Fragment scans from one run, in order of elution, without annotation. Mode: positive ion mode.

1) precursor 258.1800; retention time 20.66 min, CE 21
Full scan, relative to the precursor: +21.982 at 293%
strong (>30%): 258.179
medium (5-30%): 196.005
weak (<5%): 54.081 236.848

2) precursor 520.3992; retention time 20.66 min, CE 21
strong (>30%): 69.885 127.938 148.061 219.814

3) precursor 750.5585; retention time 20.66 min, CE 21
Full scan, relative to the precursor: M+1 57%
strong (>30%): 88.112 750.558

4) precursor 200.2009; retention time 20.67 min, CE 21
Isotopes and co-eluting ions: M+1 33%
strong (>30%): 140.143 200.201
weak (<5%): 168.174

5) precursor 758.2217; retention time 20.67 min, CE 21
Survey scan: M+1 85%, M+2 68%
strong (>30%): 758.221
medium (5-30%): 149.045 239.095 281.051 299.062 355.070 359.029 415.036 429.088 503.106

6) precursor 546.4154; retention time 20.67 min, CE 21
strong (>30%): 156.138
medium (5-30%): 186.802 231.002 477.376

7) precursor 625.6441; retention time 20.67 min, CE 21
strong (>30%): 88.112 513.257 625.637
medium (5-30%): 78.989 221.083 266.183 278.779 412.462 524.764 569.318

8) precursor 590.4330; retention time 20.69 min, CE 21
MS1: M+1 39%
strong (>30%): 102.128 203.085
medium (5-30%): 92.048 156.832 216.868 245.066 576.610 590.431

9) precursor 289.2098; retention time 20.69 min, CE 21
strong (>30%): 88.112
medium (5-30%): 70.945 103.932 125.160 169.829 174.963 214.028

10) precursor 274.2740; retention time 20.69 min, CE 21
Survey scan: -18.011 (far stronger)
strong (>30%): 274.274
medium (5-30%): 65.096 200.794

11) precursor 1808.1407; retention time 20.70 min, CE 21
strong (>30%): 202.078
medium (5-30%): 153.591 162.543 203.081 212.897 463.898 507.423 704.260 1023.477 1435.941

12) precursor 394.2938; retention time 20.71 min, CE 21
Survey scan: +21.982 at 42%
strong (>30%): 202.078 209.117
medium (5-30%): 73.932 172.975 354.350

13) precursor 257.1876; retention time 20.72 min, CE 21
strong (>30%): 257.187
weak (<5%): 73.919 195.012 202.078

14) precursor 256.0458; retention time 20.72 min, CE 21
strong (>30%): 194.009 256.046
medium (5-30%): 88.076 125.107 202.078

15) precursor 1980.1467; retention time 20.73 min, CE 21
strong (>30%): 202.078
medium (5-30%): 153.071 168.884 176.270 209.325 212.502 536.406 729.408 1701.804

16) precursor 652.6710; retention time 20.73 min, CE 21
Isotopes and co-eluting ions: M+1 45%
strong (>30%): 88.112 202.077 652.673
medium (5-30%): 106.869 111.099 158.964 373.356 490.047 564.274 565.563

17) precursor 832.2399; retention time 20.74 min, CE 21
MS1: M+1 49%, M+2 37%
strong (>30%): 355.070 356.071
medium (5-30%): 123.933 281.051 293.880 411.232 523.717 590.490 634.785 816.627

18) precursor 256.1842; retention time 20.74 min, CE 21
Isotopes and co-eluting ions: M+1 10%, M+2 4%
strong (>30%): 256.184
weak (<5%): 88.076 125.107 194.009

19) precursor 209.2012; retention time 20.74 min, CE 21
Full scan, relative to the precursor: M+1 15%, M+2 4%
strong (>30%): 209.201
weak (<5%): 149.023 167.034

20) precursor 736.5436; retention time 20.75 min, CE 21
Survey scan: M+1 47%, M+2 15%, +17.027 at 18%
strong (>30%): 736.543
medium (5-30%): 495.266 551.329 607.391 663.453
weak (<5%): 569.816

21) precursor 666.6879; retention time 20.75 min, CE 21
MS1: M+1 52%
strong (>30%): 102.128
medium (5-30%): 89.067 140.968 375.202 565.564 610.400 666.687

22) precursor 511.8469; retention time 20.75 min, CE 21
strong (>30%): 89.060 104.315 116.198 117.596 125.318 143.369 174.909 222.408

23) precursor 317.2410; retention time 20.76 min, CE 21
strong (>30%): 102.128
medium (5-30%): 54.022 66.919 67.954 270.076

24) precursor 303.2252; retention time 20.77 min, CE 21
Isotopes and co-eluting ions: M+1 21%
strong (>30%): 102.128
medium (5-30%): 88.112 153.192

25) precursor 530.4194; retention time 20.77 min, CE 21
strong (>30%): 177.992 306.975 317.951 432.350

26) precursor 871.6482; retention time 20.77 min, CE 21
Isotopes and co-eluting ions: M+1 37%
strong (>30%): 209.202
medium (5-30%): 105.858 214.131 375.871 427.906 452.003 563.103 567.532 685.660 871.652

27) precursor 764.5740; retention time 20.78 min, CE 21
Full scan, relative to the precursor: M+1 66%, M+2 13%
strong (>30%): 102.128 764.574

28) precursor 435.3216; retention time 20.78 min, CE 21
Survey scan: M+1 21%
strong (>30%): 55.076 66.979 200.858 234.024 339.936 357.860 435.326
medium (5-30%): 83.029 126.855 382.817

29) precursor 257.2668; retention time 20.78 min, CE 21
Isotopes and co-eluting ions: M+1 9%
strong (>30%): 257.267
weak (<5%): 195.013 196.005 208.189

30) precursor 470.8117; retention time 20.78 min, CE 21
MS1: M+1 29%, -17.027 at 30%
strong (>30%): 52.018 88.112 193.137 264.908 308.934 363.791 408.788

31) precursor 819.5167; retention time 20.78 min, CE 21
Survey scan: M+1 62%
strong (>30%): 130.882 156.175 280.221 653.631

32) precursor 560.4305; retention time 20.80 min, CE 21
strong (>30%): 84.020 133.008 170.154 310.254 409.422 495.708 533.554

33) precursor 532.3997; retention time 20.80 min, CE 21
strong (>30%): 64.969 142.123 393.477 462.876 521.638
medium (5-30%): 71.012 202.126 322.364 344.112 377.050

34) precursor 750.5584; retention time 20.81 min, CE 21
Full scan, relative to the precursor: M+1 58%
strong (>30%): 88.112 750.558

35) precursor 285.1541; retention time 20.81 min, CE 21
strong (>30%): 159.013 201.060 243.107 285.154
medium (5-30%): 52.012 81.082 116.966 156.954 193.905 241.092

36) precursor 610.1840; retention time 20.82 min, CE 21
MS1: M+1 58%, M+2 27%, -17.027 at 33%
strong (>30%): 355.070 537.535 610.184
medium (5-30%): 74.097 80.973 221.084 239.094 336.212 339.889 522.498

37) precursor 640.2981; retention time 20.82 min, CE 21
strong (>30%): 102.128
medium (5-30%): 284.042 366.185 567.185

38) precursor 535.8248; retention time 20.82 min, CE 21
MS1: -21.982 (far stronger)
strong (>30%): 85.970 330.845 434.261 532.068 535.820
medium (5-30%): 114.018 432.430

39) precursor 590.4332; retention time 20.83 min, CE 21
strong (>30%): 102.127 590.429
medium (5-30%): 70.087 72.086 163.926 288.234 297.927 312.682 330.846 356.187

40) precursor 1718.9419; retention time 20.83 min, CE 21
strong (>30%): 337.973 373.093 390.197 497.268 1129.216

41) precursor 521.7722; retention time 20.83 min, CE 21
strong (>30%): 102.128 330.845 521.772
medium (5-30%): 64.092 93.962 139.150 211.201

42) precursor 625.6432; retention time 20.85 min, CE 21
strong (>30%): 88.112 513.257 625.640
medium (5-30%): 71.943 221.084 221.914 493.087 569.321

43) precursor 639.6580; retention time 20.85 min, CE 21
strong (>30%): 102.128
medium (5-30%): 92.095 103.131 135.151 178.954 300.704 465.186 505.914 566.570 639.661

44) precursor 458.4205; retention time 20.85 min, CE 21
strong (>30%): 88.112 138.110 216.856 252.076

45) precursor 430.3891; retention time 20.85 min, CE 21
strong (>30%): 158.964
medium (5-30%): 60.081 64.977 69.880 132.072 223.252 374.692 430.391

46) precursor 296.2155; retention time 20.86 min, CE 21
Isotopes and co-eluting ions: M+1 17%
strong (>30%): 207.186 296.216
medium (5-30%): 125.107
weak (<5%): 90.977

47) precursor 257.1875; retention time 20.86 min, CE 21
strong (>30%): 257.188
weak (<5%): 63.057 88.076 107.970 130.982 195.013 237.296

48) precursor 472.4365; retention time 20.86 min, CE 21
strong (>30%): 58.933 102.128 124.092 171.058 209.860 270.315

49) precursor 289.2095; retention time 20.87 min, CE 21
strong (>30%): 88.112
medium (5-30%): 163.165 220.051 281.996

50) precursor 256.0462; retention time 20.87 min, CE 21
strong (>30%): 194.009 256.046
medium (5-30%): 125.107

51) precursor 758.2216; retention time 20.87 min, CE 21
strong (>30%): 758.221
medium (5-30%): 221.084 281.051 299.062 341.018 355.071 359.028 415.037 429.089 503.108

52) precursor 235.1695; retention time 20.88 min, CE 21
strong (>30%): 235.169
weak (<5%): 179.106

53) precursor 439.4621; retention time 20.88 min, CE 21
strong (>30%): 60.923 109.010 150.893 225.023 231.835 340.918 397.688

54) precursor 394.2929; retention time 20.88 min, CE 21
strong (>30%): 71.086 149.024 150.027 151.028 152.031 175.885 209.117 219.196 274.118 277.167

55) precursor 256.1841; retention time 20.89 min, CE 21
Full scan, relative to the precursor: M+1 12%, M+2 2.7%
strong (>30%): 256.184
weak (<5%): 125.107 157.079 194.009

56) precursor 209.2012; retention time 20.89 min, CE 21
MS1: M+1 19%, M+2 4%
strong (>30%): 209.201
weak (<5%): 149.023 167.034

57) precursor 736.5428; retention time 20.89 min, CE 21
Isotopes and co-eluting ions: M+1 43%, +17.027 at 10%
strong (>30%): 736.542
medium (5-30%): 551.330 607.389 663.456
weak (<5%): 105.089 366.336 496.390 553.903 660.428

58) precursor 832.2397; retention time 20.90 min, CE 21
strong (>30%): 355.069 832.240
medium (5-30%): 173.157 221.085 239.094 281.051 299.062 415.036 429.087 564.954

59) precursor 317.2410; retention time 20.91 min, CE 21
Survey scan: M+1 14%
strong (>30%): 102.128
medium (5-30%): 57.025 72.951 166.138 185.920

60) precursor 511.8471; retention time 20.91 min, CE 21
strong (>30%): 84.025 100.085 112.919 133.086 178.098 318.094 327.202 406.792 431.989

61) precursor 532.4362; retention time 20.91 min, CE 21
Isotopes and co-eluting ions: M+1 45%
strong (>30%): 95.854 142.123 221.108 343.208 484.436 498.355

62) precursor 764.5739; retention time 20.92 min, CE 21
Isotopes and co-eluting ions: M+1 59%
strong (>30%): 102.128 764.574

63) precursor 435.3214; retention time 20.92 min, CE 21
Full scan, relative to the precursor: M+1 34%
strong (>30%): 435.325
medium (5-30%): 64.978 135.077 149.975 327.775 331.793

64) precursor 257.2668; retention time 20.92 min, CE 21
strong (>30%): 257.267
weak (<5%): 51.067 74.055 103.974 195.013 196.005

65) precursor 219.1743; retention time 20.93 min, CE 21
strong (>30%): 219.174
weak (<5%): 51.925 126.002 211.914

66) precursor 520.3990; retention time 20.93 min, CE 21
strong (>30%): 63.008 102.128 202.796 479.998

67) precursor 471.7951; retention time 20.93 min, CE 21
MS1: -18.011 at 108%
strong (>30%): 203.210 282.043 283.992 407.268

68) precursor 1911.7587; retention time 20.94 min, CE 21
strong (>30%): 167.584 314.834 336.293 386.267 496.797 625.160 721.082 1086.183 1477.275 1719.291

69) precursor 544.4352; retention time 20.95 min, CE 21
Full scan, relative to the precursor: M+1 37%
strong (>30%): 64.005 69.939 74.097 104.917 136.910 157.959 170.987 187.141 227.083 509.156

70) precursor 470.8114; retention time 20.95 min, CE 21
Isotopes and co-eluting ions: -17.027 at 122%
strong (>30%): 67.099 81.068 143.131 224.851 342.213 363.791 372.071 381.800 408.788 413.266

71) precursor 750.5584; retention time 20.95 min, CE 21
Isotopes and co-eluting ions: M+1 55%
strong (>30%): 88.112 750.558

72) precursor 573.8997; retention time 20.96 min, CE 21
strong (>30%): 79.936 88.733 222.602 368.914 412.598

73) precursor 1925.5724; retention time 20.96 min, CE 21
strong (>30%): 172.485 173.262 186.663 191.156 446.044 520.400 552.231 629.355 704.430 1402.208

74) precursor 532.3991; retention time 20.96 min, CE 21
strong (>30%): 142.123
medium (5-30%): 62.317 62.777 150.789 154.563 237.368 469.754 522.447

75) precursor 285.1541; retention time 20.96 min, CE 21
strong (>30%): 159.013 201.060 241.091 243.107 285.154
medium (5-30%): 58.078 60.038 81.974 116.966 269.872

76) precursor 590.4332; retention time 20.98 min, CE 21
strong (>30%): 102.128
medium (5-30%): 126.842 215.180 330.844 590.433

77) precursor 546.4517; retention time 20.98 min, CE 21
strong (>30%): 139.838 156.138 169.910 386.333 475.737
medium (5-30%): 130.871

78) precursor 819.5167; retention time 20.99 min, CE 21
strong (>30%): 95.878 98.870 102.128 144.891 156.175 202.090 216.160 375.179 698.127 737.146

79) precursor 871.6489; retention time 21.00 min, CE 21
strong (>30%): 209.201
medium (5-30%): 131.831 211.788 347.973 360.317 395.682 414.254 871.645

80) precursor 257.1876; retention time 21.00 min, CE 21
strong (>30%): 257.188
weak (<5%): 51.058 191.240 195.013 196.005

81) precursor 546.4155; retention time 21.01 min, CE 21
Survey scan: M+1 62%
strong (>30%): 87.055 103.947 136.163 156.139 207.810 313.256 491.052

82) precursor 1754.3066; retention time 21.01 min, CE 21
strong (>30%): 163.331 201.116 323.500 337.840 340.601 523.608 530.771 540.578 663.822

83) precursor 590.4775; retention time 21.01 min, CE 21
strong (>30%): 102.128
medium (5-30%): 69.018 330.844 423.083

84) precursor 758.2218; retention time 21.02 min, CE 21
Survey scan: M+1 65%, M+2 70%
strong (>30%): 758.222
medium (5-30%): 149.045 221.085 281.051 299.062 355.071 359.030 415.036 429.088 503.107

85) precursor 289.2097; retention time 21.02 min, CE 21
strong (>30%): 88.112
medium (5-30%): 51.282 54.258 60.637 71.426 88.475 100.169 115.185 150.932 220.332

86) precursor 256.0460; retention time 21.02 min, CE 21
strong (>30%): 194.009 256.046
medium (5-30%): 125.107

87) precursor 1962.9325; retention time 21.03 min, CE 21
strong (>30%): 188.510 304.587 601.919 860.050 1023.850

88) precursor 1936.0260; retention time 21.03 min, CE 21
strong (>30%): 150.294 153.720 157.213 337.938 467.386 778.917 1136.034 1174.289 1420.294 1583.868

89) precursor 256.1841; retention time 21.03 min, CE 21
strong (>30%): 256.184
weak (<5%): 125.107 194.009

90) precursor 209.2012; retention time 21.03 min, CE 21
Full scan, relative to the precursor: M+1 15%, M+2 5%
strong (>30%): 209.201
weak (<5%): 149.023 167.034

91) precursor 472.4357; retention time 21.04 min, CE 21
strong (>30%): 56.987 81.003 102.128 134.112 148.081 183.129 257.076 297.803 425.250

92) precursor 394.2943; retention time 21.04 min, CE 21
strong (>30%): 182.854 209.117 394.296
medium (5-30%): 56.057 101.995 174.818

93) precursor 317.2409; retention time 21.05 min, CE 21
strong (>30%): 102.128
medium (5-30%): 59.080 80.945 146.072 159.924 175.067

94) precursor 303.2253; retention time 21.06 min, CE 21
strong (>30%): 102.128
medium (5-30%): 88.112 97.927 128.004

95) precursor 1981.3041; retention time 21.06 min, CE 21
strong (>30%): 261.961 273.813 315.674 351.560 468.621 1292.909 1545.068 1749.352 1782.523 1844.060

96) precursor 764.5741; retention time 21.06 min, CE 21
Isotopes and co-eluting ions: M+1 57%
strong (>30%): 102.128 764.574

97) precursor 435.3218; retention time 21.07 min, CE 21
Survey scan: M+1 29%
strong (>30%): 120.873 166.935 227.771 435.326
medium (5-30%): 69.951

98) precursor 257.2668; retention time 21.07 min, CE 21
strong (>30%): 257.267
weak (<5%): 52.897 85.018 130.981 159.952 195.013 196.005 213.801

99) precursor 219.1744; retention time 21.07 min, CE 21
strong (>30%): 219.174
weak (<5%): 90.028 101.996 124.019 189.830

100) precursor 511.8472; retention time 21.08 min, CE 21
strong (>30%): 55.018 72.010 89.060 133.086 203.069 319.230 327.202 332.271 364.382 469.802

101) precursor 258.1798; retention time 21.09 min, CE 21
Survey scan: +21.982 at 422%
strong (>30%): 258.179
medium (5-30%): 196.005
weak (<5%): 184.208 195.866 206.950

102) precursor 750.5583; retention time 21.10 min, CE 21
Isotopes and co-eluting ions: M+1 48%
strong (>30%): 88.112 750.558

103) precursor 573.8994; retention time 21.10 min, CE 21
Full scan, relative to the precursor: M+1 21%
strong (>30%): 100.109 121.974 157.906 183.000 245.749 468.985 535.048

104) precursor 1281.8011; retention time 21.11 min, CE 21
strong (>30%): 164.023 202.066 329.059 1003.071

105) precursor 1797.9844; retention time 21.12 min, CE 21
strong (>30%): 237.146 254.044 269.891 338.739 345.763 375.333 1248.533

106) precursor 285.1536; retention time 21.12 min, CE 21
strong (>30%): 116.966 159.013 201.060 241.091 243.107 285.154
medium (5-30%): 79.954

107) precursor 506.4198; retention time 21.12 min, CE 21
strong (>30%): 64.930 95.890 111.991 116.107 123.848 131.173 158.910 184.064 458.475 473.660

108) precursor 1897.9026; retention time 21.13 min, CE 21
strong (>30%): 231.907 254.117 545.699 696.217 737.217 846.801 1085.776 1478.470

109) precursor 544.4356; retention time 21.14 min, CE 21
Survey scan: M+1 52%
strong (>30%): 202.090 227.083 496.041 517.471

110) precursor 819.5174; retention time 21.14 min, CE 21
strong (>30%): 149.814 156.175 316.910 431.111 480.571 773.889

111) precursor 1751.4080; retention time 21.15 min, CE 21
strong (>30%): 174.322 239.045 272.931 500.920 575.756 615.267 920.039

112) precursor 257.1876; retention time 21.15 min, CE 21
strong (>30%): 257.187
weak (<5%): 88.076 130.982 195.013 196.005 204.834

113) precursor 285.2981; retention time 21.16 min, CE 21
strong (>30%): 285.298
medium (5-30%): 116.966 159.013 201.060 243.107
weak (<5%): 59.065 117.966 164.093 241.092

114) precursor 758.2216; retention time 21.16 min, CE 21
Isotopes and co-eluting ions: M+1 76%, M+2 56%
strong (>30%): 758.221
medium (5-30%): 221.085 281.051 299.061 341.017 355.070 359.028 415.037 429.088 503.107

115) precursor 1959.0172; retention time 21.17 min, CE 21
strong (>30%): 200.576 442.735 463.850 581.750 690.290 928.232 1130.291 1494.742

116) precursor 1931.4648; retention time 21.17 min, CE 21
strong (>30%): 503.657 585.846 859.806 880.985

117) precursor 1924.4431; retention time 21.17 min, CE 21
strong (>30%): 159.860 193.063 238.348 306.756 333.109 362.538 505.554 570.295 809.622 849.393

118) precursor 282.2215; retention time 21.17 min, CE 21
strong (>30%): 282.222
weak (<5%): 56.018 92.990 159.078

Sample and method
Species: Homo sapiens; human cytomegalovirus
Instrument: Thermo Orbitrap Exploris 240
Strain: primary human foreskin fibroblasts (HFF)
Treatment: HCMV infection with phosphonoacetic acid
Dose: 100 ug/mL
Method: positive mode, reversed phase C18
Time: 72 hours post infection
Material: cultured primary fibroblast cells
Project: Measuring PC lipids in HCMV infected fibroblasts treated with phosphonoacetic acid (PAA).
